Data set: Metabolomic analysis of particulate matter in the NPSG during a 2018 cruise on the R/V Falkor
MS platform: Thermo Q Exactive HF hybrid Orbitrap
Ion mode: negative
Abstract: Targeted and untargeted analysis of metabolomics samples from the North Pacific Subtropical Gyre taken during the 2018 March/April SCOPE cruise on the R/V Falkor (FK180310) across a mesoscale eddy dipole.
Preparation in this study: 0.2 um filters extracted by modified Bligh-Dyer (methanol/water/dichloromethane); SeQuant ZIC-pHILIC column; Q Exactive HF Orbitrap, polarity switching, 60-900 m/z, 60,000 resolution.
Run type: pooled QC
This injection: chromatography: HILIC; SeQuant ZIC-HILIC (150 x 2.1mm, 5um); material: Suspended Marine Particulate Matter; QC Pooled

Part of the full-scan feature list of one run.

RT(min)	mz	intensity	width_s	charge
0.08	94.029	5.6e5	6	-
0.08	75.008	5.6e5	6	-
0.08	173.082	5.6e5	5	-
0.08	99.925	5.5e5	7	-
0.08	114.018	5.0e5	4	-
0.08	117.018	4.9e5	20	-
0.08	138.030	4.8e5	6	-
0.08	72.992	4.7e5	4	-
0.08	98.035	4.4e5	4	-
0.08	74.024	3.8e5	5	-
0.08	72.008	3.3e5	5	-
0.08	169.051	2.8e5	5	-
0.08	100.039	2.5e5	14	-
0.08	124.014	2.0e5	4	-
0.08	73.016	1.8e5	4	-
0.08	115.920	1.2e5	5	-
0.12	118.941	4.4e5	4	-
0.12	178.902	4.1e5	6	-
0.12	138.909	3.8e5	5	-
0.12	145.983	3.5e5	6	-
0.12	155.035	3.2e5	5	-
0.12	115.002	1.4e5	5	-
0.15	272.884	1.6e5	6	-
0.15	192.911	1.6e5	9	-
0.17	195.905	4.3e5	11	-
0.17	227.373	2.1e5	10	-
0.17	128.034	1.5e5	12	-
0.19	149.994	3.0e5	58	-
0.19	61.027	2.6e5	10	-
0.19	275.150	1.7e5	7	-
0.20	61.002	5.2e5	7	-
0.20	287.114	1.8e5	54	-
0.22	60.870	5.5e5	10	-
0.22	60.979	1.6e5	21	-
0.22	76.990	1.1e5	11	-
0.23	60.974	1.6e5	22	-
0.23	83.049	1.4e5	8	-
0.25	227.367	2.1e5	19	-
0.27	61.017	6.1e5	5	-
0.27	61.004	2.3e5	12	-
0.27	239.140	1.2e5	10	-
0.28	121.051	5.2e5	4	-
0.28	103.039	1.3e5	12	-
0.30	157.051	5.0e5	4	-
0.30	171.067	4.9e5	7	-
0.30	243.088	1.2e5	8	-
0.30	227.201	1.2e5	10	-
0.30	285.135	1.1e5	8	-
0.30	96.969	1.1e5	6	-
0.31	135.970	4.9e5	98	-
0.31	80.964	4.3e5	38	-
0.31	73.028	3.9e5	68	-
0.31	272.883	1.1e5	4	-
0.31	119.034	9.7e4	12	-
0.33	305.124	1.9e5	132	-
0.33	89.060	1.5e5	18	-
0.33	213.073	1.2e5	6	-
0.34	278.133	1.5e5	26	-
0.34	345.155	1.3e5	15	-
0.34	96.008	9.2e4	7	-
0.36	319.140	1.1e5	12	-
0.38	198.078	2.9e5	6	-
0.38	135.055	1.5e5	8	-
0.39	148.051	5.3e5	5	-
0.39	147.067	4.1e5	6	-
0.39	162.066	3.2e5	6	-
0.39	189.077	2.8e5	21	-
0.39	128.034	1.6e5	8	-
0.39	183.067	1.5e5	8	-
0.39	108.056	1.5e5	13	-
0.39	311.169	1.3e5	18	-
0.41	87.008	5.2e5	34	-
0.41	61.010	1.9e5	14	-
0.42	227.363	2.1e5	14	-
0.42	89.023	1.1e5	21	-
0.44	331.140	1.8e5	37	-
0.44	299.150	1.3e5	11	-
0.44	203.056	9.9e4	8	-
0.44	123.044	9.9e4	7	-
0.45	166.054	6.1e5	463	-
0.45	72.008	1.7e5	22	-
0.45	117.091	1.1e5	25	-
0.45	214.080	8.4e4	10	-
0.47	261.134	1.4e5	17	-
0.47	200.173	1.2e5	30	-
0.47	117.055	1.0e5	6	-
0.49	61.036	2.4e5	66	-
0.49	315.145	1.8e5	127	-
0.50	217.071	1.5e5	32	-
0.50	199.133	1.1e5	18	-
0.52	60.957	2.8e5	34	-
0.52	225.113	1.3e5	8	-
0.52	157.015	1.2e5	9	-
0.53	329.161	1.7e5	91	-
0.53	359.172	1.2e5	6	-
0.55	171.067	5.5e5	6	-
0.55	146.071	3.2e5	8	-
0.55	90.009	2.7e5	8	-
0.55	96.055	1.8e5	13	-
0.55	108.055	1.6e5	10	-
